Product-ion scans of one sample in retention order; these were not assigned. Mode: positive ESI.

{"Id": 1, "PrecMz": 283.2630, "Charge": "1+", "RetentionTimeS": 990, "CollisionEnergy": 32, "mzs": [57.0699,69.0702,71.0857,80.9480,81.0704,82.9442,83.0856,85.1009,89.0599,95.0852,97.1013,121.1016,125.0989,131.0949,133.0857,251.1780], "intensities": [999,725,954,555,405,349,634,654,671,941,664,459,393,363,633,566]}

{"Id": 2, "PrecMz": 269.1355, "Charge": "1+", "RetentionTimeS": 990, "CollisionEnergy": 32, "mzs": [76.9332,80.9480,82.9448,95.0866,106.9436,108.9591,109.1012,120.9592,123.0800,198.8819,199.8901,200.8972,214.9113,216.8927,222.9516,237.0723,240.8726,240.9628,254.9799,269.1360], "intensities": [107,599,128,119,428,999,123,198,98,245,237,684,360,408,509,194,109,552,178,999]}

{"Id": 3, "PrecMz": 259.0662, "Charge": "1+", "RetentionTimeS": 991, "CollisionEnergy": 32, "mzs": [80.9479,82.9451,167.0197,183.0154,185.0289,197.0292,201.0249,201.8655,215.0401,218.8680,219.8776,227.0486,231.0350,245.0505], "intensities": [92,127,104,58,300,158,69,55,999,112,76,104,43,993]}

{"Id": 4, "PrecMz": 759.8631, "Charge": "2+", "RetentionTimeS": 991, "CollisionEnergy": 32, "mzs": [184.0737,291.8058,307.8043,331.7975,397.9050,405.8716,435.9221,437.9195,439.9168,440.9187,453.9209,538.8661,584.8998,596.8979,597.8998,598.8912,599.8913,600.8926,612.8975,757.8638,759.8687,920.8347], "intensities": [286,57,47,43,73,96,89,57,299,65,83,52,78,161,72,999,284,67,67,198,48,90]}

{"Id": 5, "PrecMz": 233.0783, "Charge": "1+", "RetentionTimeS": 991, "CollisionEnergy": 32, "mzs": [80.9477,104.9635,106.9591,116.9834,124.9707,127.9153,144.0730,155.0373,173.0494,185.9864,201.0094,201.0446,205.0114,219.0278,233.0746], "intensities": [76,143,305,86,221,66,111,80,140,87,114,195,67,217,999]}

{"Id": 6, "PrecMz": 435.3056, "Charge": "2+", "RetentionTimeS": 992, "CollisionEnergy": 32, "mzs": [67.4139,76.4053,86.0965,99.0939,184.0735,256.0034,259.0011,264.2698,403.2340,425.8014,426.3009,426.8006,619.2595,791.3870], "intensities": [42,43,165,45,999,139,51,295,77,325,81,338,49,51]}

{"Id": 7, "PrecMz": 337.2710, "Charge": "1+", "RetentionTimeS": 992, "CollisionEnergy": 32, "mzs": [51.9402,67.9352,80.9479,84.9382,102.9473,190.8729,200.8522,201.8656,202.8728,203.8801,208.8846,216.8868,218.8668,219.8736,220.8837,230.8683,234.9009,242.9059,258.8615,272.9516,290.9633,308.9044,308.9777,309.8987,309.9723,320.9562,326.9756,337.2708], "intensities": [95,137,79,50,47,49,46,189,583,139,73,79,750,153,610,102,124,139,98,81,527,104,544,60,85,72,59,999]}

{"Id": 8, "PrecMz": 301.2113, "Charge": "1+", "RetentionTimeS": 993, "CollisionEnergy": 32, "mzs": [80.9478,141.0921,142.0947,184.8871,189.0075,199.8844,200.8940,201.8964,214.9052,215.9092,217.8919,240.2333,287.1198,301.2123], "intensities": [7,8,7,9,8,6,6,8,6,6,9,11,5,999]}

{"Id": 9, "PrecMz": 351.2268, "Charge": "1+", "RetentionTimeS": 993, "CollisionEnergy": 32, "mzs": [67.9348,80.9475,84.9374,102.9472,184.8643,194.9959,201.8651,202.8736,203.8782,216.8896,218.8682,219.8735,220.8836,221.8845,230.8684,234.9002,242.9052,258.8625,272.9779,274.9805,286.9308,304.9417,305.9439,322.9542,323.9521,336.9651,340.9632,351.2265], "intensities": [25,25,20,10,15,10,22,141,26,20,122,30,123,12,19,19,13,18,14,30,17,133,19,209,22,20,17,999]}

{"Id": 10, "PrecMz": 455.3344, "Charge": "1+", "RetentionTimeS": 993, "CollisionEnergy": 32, "mzs": [50.5893,50.5953,113.8434,455.3340], "intensities": [29,15,6,999]}

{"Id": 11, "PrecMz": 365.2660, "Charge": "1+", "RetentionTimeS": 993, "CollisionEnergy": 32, "mzs": [80.9482,95.0865,132.9959,142.9804,144.9960,159.0117,172.9919,176.9861,187.0080,191.0020,201.0246,202.8724,205.0194,213.0208,214.0386,215.0389,218.8684,218.9111,219.8699,220.8823,231.0327,267.0716,269.0815,318.9231,336.9312,337.9344,351.2504,363.1701], "intensities": [111,61,90,94,63,70,156,265,130,410,63,233,104,229,70,202,577,61,85,223,136,109,172,218,999,162,292,62]}

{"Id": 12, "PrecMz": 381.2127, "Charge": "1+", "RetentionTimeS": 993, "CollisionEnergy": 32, "mzs": [335.1704], "intensities": [999]}

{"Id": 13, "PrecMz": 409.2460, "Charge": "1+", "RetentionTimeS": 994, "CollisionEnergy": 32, "mzs": [80.9478,81.0187,94.0266,108.0425,130.9984,145.0172,156.9814,158.9962,170.9958,171.0280,173.0098,174.9909,177.0048,181.0509,185.0123,187.0255,189.0047,191.0212,195.0681,203.0224,209.0828,250.1793,251.1816,313.1669,313.2429,331.1774,345.1933,349.1877], "intensities": [173,216,124,62,79,81,63,202,222,51,341,245,84,98,106,115,282,54,86,61,69,61,85,653,60,999,126,549]}

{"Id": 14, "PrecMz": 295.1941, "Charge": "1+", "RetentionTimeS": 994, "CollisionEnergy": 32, "mzs": [61.0281,72.9375,80.9480,82.9451,130.0634,134.9585,158.9642,190.8738,206.8669,207.8713,208.8847,236.8798,249.1663,250.8933,263.0860,264.9929,266.8271,267.8223,281.1219], "intensities": [267,405,850,553,288,328,357,687,357,298,999,547,746,537,566,345,823,617,432]}

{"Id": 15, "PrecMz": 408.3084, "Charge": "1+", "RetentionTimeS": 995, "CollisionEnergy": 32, "mzs": [51.9404,69.0699,81.0186,94.0264,108.0423,113.0087,122.0577,136.0731,150.0888,164.1046,178.1195,192.1360,206.1153,206.1516,220.1665,221.1751,236.1620,248.1644,250.1776,266.1715,362.3043], "intensities": [56,56,942,414,95,92,84,130,189,190,183,172,44,176,60,73,362,55,999,142,46]}

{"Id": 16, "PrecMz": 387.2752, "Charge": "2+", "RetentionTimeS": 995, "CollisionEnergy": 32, "mzs": [57.0690,67.0544,71.0856,81.0699,83.0856,85.1012,95.0856,97.1012,109.1013,111.1170,123.1170,166.9853,208.9955,239.0208,241.0217,242.0201,254.1449,254.6454,267.2684,341.3084,387.2775,415.2352,432.2483,433.2461,434.2445,489.2724,490.2718,507.2831], "intensities": [543,145,504,270,164,359,500,224,284,112,161,118,334,125,999,323,827,279,173,115,190,137,132,404,305,155,139,139]}

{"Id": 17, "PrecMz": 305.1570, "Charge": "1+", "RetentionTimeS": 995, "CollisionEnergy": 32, "mzs": [51.9403,67.9350,84.9379,102.9485,183.8555,184.8627,201.8656,202.8733,203.8802,216.8889,217.8595,218.8683,219.8747,220.8840,220.9340,221.8838,230.8679,232.8840,234.8990,236.8782,242.9050,272.9556,290.9624,305.1582], "intensities": [48,85,33,19,16,19,114,247,80,48,22,304,112,393,17,32,24,20,74,16,49,17,102,999]}

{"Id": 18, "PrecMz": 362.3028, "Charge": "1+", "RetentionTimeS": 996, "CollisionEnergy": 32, "mzs": [57.0698,100.1119,185.0600,274.1495,334.9335], "intensities": [397,390,393,999,588]}

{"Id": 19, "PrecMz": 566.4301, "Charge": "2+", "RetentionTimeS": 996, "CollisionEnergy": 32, "mzs": [81.0703,83.0856,85.1013,95.0856,97.1012,109.1013,111.1169,123.1176,208.9960,239.0186,241.0218,242.0211,254.1452,254.6448,267.2686,339.2014,341.2081,341.3017,386.7792,387.2759,387.7756,431.2420,432.2475,433.2467,434.2473,505.2740,507.2875,508.2863], "intensities": [168,125,195,362,198,191,133,173,221,152,593,264,676,308,162,143,148,185,200,999,537,228,168,371,221,118,158,134]}

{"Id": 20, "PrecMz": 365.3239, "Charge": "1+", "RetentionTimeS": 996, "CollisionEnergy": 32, "mzs": [63.0416,80.9482,81.0520,84.9381,99.0628,138.0548,202.8738,203.0488,203.8782,218.8689,219.8704,220.8838,232.8834,291.2881,318.9181,319.2597,336.9313,337.9331], "intensities": [69,89,149,56,631,77,319,45,88,555,101,229,55,97,213,70,999,160]}

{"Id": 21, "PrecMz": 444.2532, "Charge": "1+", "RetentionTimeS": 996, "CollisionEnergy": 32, "mzs": [55.9348,71.9300,72.9371,80.9484,82.9448,90.9480,115.9571,128.9641,129.9712,133.9658,196.0194,203.8817,324.2287,327.8090,341.2367,342.2393,398.2642], "intensities": [410,172,285,384,192,272,152,310,180,128,133,195,645,143,191,999,165]}

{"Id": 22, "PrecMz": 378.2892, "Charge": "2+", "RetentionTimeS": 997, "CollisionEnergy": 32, "mzs": [80.9485,85.2139,91.3285,100.0747,112.0282,129.8180,166.2582,190.0026,245.1583,281.3686,305.3879,314.1632,332.1765,340.4004,346.1896,349.4067,349.9083,350.1873,356.4197,358.9139], "intensities": [85,72,68,126,251,74,62,92,182,63,72,435,999,88,105,248,136,581,87,88]}

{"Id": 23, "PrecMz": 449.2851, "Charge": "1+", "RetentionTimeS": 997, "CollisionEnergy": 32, "mzs": [58.9464,80.9480,82.9446,90.9770,164.9849,182.9506,417.2327], "intensities": [43,113,65,78,75,999,66]}

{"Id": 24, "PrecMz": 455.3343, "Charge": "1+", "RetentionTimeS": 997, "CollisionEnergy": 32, "mzs": [80.9481,82.9440,203.8822,411.8673,441.9006,455.3320], "intensities": [95,31,87,55,55,999]}

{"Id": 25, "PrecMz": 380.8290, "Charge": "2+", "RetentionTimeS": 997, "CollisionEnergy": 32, "mzs": [111.6081,187.6707,360.5448,383.4280,417.4179], "intensities": [868,912,851,774,999]}

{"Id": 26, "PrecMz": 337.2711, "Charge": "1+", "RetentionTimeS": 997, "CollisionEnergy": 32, "mzs": [51.9404,67.9353,72.9377,80.9483,84.9377,200.8804,201.8679,202.8734,203.8764,208.8854,216.8893,218.8674,219.8744,220.8839,221.8862,230.8701,234.9025,236.8812,242.9069,258.8668,272.9556,290.9643,308.9015,308.9742,309.9786,320.9607,322.9206,337.2735], "intensities": [35,53,39,86,46,32,69,255,57,67,36,359,84,270,36,62,44,39,47,70,45,225,53,231,46,41,35,999]}

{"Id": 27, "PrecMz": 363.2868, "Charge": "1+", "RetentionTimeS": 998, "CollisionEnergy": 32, "mzs": [80.9482,140.9848,142.9989,153.0226,155.9627,157.0175,165.0226,169.0152,170.9961,174.9904,179.0364,181.0513,182.9955,185.0104,189.0053,190.0056,193.0516,201.0070,203.0222,209.0127,223.0250,225.0410,229.0360,237.0425,251.0577,265.0746,334.9332,363.2853], "intensities": [86,131,111,76,93,117,72,88,200,166,79,76,70,143,449,77,72,159,168,71,126,259,88,110,106,131,140,999]}

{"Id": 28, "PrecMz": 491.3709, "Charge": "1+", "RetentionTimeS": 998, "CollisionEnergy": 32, "mzs": [80.9484,211.1332,312.8896,491.3743], "intensities": [52,22,15,999]}

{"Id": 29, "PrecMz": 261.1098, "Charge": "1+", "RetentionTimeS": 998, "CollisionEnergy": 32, "mzs": [67.9349,202.8698,214.9376,217.0389,218.8676,220.8783,247.0497], "intensities": [296,404,326,621,405,999,945]}

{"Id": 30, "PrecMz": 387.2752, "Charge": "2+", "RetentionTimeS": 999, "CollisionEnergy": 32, "mzs": [80.9479,82.9442,134.8488,285.0064,355.0686,387.2796,402.9565], "intensities": [999,554,191,242,387,849,207]}

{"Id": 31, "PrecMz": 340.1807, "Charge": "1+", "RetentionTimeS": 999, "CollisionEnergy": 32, "mzs": [100.1123,129.9823,147.9567,154.0192,155.9615,168.0344,169.9779,171.9933,174.9899,175.9887,182.0510,185.0124,186.0102,189.0055,190.0036,196.0668,200.0253,204.0199,214.0423,226.0397,240.0560,242.0724,254.0710,260.0808,334.1351,336.1461,338.1664,340.1809], "intensities": [76,103,74,71,209,80,69,171,67,113,86,60,197,115,394,51,124,152,66,71,109,52,53,82,57,84,135,999]}

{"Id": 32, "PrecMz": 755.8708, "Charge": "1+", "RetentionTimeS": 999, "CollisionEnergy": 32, "mzs": [80.9480,237.0779,295.8065,302.8026,381.2885,454.2356], "intensities": [629,801,528,999,630,629]}

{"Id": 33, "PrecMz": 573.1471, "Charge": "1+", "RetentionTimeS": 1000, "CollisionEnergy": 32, "mzs": [52.9410,72.9380,80.9475,264.2690,298.8769,541.1547,550.7975,573.1475], "intensities": [11,15,19,57,12,16,16,999]}

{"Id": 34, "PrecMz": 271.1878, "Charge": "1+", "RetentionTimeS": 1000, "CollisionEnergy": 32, "mzs": [110.9569,198.8825,200.8921,201.8885,202.8914,214.9133,216.8797,217.8871,218.8875,224.9531,239.0849,242.9610,243.0174,257.0312,257.0875], "intensities": [323,269,421,346,221,549,320,308,999,408,219,253,270,402,345]}

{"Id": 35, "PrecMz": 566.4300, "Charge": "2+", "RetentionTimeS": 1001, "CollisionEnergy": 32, "mzs": [81.0699,83.0855,85.1013,95.0856,97.1012,109.1014,111.1168,123.1167,241.0216,254.1447,267.2683,339.1983,341.2012,341.3039,342.1970,342.3069,357.2089,387.2751,387.7771,415.2350,416.2349,431.2456,433.2462,434.2448,489.2723,490.2724,507.2817,508.2838], "intensities": [198,132,215,365,219,234,108,140,206,196,296,193,105,999,224,214,110,415,191,287,219,153,452,284,184,106,309,121]}

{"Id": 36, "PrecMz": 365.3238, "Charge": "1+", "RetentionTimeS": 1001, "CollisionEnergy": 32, "mzs": [63.0417,81.0523,99.0628,202.8720,218.8678,291.2870,336.9319,347.3122,365.3236], "intensities": [11,16,79,5,9,17,17,13,999]}

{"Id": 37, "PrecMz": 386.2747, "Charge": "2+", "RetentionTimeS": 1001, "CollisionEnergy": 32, "mzs": [57.0701,67.0545,69.0700,71.0856,81.0700,83.0856,85.1012,95.0856,97.1008,109.1014,111.1169,123.1170,146.9738,164.9843,221.0106,238.0241,239.0215,337.1832,338.1982,339.1984,341.3045,356.2115,357.2087,413.2340,430.2468,431.2454,432.2474,487.2732], "intensities": [520,137,102,452,221,154,317,383,170,241,92,125,175,459,161,108,219,148,151,358,352,144,500,235,199,999,173,217]}

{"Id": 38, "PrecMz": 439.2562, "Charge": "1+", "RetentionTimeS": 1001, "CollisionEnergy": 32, "mzs": [80.9479], "intensities": [999]}

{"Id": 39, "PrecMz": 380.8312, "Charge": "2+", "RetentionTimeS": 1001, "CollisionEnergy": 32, "mzs": [95.3166,95.3314], "intensities": [999,638]}

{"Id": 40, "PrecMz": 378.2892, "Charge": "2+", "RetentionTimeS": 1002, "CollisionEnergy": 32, "mzs": [57.0702,67.0538,69.0699,71.0857,81.0699,83.0851,85.1012,95.0857,97.1004,109.1015,112.0282,123.1156,131.0018,149.0126,223.0485,245.1585,245.6594,323.2254,324.2258,341.2330,342.2364,343.3101,350.1563,355.2479,359.2469,378.2870,415.2719,416.2704], "intensities": [108,22,17,113,37,21,64,65,29,34,296,20,170,101,149,414,83,191,27,263,37,48,48,22,20,999,120,19]}

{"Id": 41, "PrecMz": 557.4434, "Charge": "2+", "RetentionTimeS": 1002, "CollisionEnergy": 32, "mzs": [112.0281,131.0016,223.0489,245.1583,323.2255,341.2315,378.2888,378.7900,415.2731], "intensities": [101,64,60,182,94,93,999,339,60]}

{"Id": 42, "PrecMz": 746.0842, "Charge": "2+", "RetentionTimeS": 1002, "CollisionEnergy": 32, "mzs": [109.1012,111.1171,123.1172,173.0114,208.9957,241.0218,254.1441,267.2680,268.2727,339.1923,341.2091,341.3045,342.1978,342.3082,387.2748,387.7762,388.2751,415.2367,416.2324,433.2472,434.2459,435.2466,489.2716,490.2690,507.2818,508.2839,681.4895,774.5386], "intensities": [167,89,113,62,65,189,139,315,63,63,74,968,202,156,999,539,278,249,200,407,284,77,168,88,261,126,68,82]}

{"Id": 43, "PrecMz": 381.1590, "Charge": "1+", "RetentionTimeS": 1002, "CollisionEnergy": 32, "mzs": [95.3185,95.3300,179.8460], "intensities": [981,999,701]}

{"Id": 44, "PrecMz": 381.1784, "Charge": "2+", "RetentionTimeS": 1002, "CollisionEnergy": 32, "mzs": [56.9386,95.3177,221.8125,234.2481,386.9207,528.6179], "intensities": [754,999,843,867,840,923]}

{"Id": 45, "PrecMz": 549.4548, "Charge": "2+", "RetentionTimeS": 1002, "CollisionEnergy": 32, "mzs": [83.0854,85.1009,95.0858,104.0393,107.0483,109.1014,135.1168,207.0713,237.1700,302.7566,302.8261,341.3042,370.3002,370.8000,399.2953,400.2986,455.3175,892.9244], "intensities": [44,77,106,62,44,70,40,190,218,53,46,94,999,413,692,152,43,45]}

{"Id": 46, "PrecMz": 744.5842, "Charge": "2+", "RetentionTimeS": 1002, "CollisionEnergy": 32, "mzs": [109.1013,123.1173,146.9749,164.9847,267.2693,313.2824,337.1849,339.1968,339.2846,341.3069,342.3091,353.3084,357.2092,367.3198,378.2799,385.7748,386.2739,386.7794,413.2379,431.2460,505.2746,598.8912,603.5312,679.4761,697.5127,753.5400,771.5268,1278.9963], "intensities": [121,82,68,119,237,72,105,309,78,999,140,110,455,243,81,198,356,96,241,439,114,152,215,74,78,150,92,71]}

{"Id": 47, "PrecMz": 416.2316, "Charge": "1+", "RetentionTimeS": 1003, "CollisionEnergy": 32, "mzs": [131.9620,135.9577,149.9725,154.0197,155.9613,167.9838,168.0327,171.9943,173.0105,175.9895,182.0522,186.0096,189.0062,190.0038,196.0663,200.0239,204.0206,214.0413,226.0417,338.1707,340.1812,342.1959,360.2063,368.2126,374.2229,378.2166,386.2237,416.2292], "intensities": [48,73,325,56,109,99,89,129,52,62,68,145,52,196,92,92,88,44,55,119,147,614,999,214,152,430,175,280]}

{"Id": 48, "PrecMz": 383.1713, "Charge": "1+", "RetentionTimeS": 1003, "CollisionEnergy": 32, "mzs": [60.2734,87.2409,288.9879], "intensities": [960,963,999]}

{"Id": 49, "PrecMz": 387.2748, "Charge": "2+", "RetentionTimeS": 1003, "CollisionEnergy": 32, "mzs": [57.0702,67.0542,69.0701,71.0857,81.0697,83.0854,85.1015,95.0856,97.1011,109.1014,123.1169,166.9861,208.9968,241.0206,242.0190,254.1440,267.2667,341.3060,342.1984,415.2331,416.2418,431.2358,432.2477,433.2471,434.2445,489.2695,490.2686,507.2873], "intensities": [824,186,249,801,389,320,577,748,314,405,244,193,292,533,207,231,232,642,298,301,183,187,182,999,641,286,276,282]}

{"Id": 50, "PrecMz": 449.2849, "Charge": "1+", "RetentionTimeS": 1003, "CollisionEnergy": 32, "mzs": [90.9772,164.9405,164.9848,182.9507,341.3005,361.2125,381.2983,417.2310], "intensities": [76,42,83,999,107,55,152,56]}

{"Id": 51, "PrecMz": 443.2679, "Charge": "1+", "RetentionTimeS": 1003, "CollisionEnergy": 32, "mzs": [80.9481,82.9450,131.0038,176.9701,183.9272,323.2261,341.2358,355.2357,359.2460,397.2601], "intensities": [81,42,45,61,43,670,999,59,104,165]}

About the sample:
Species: Homo sapiens
MS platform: Thermo Q Exactive HF-X Orbitrap
Material: seminal plasma
Clinical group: normal semen quality
Birth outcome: Not-live birth
Sample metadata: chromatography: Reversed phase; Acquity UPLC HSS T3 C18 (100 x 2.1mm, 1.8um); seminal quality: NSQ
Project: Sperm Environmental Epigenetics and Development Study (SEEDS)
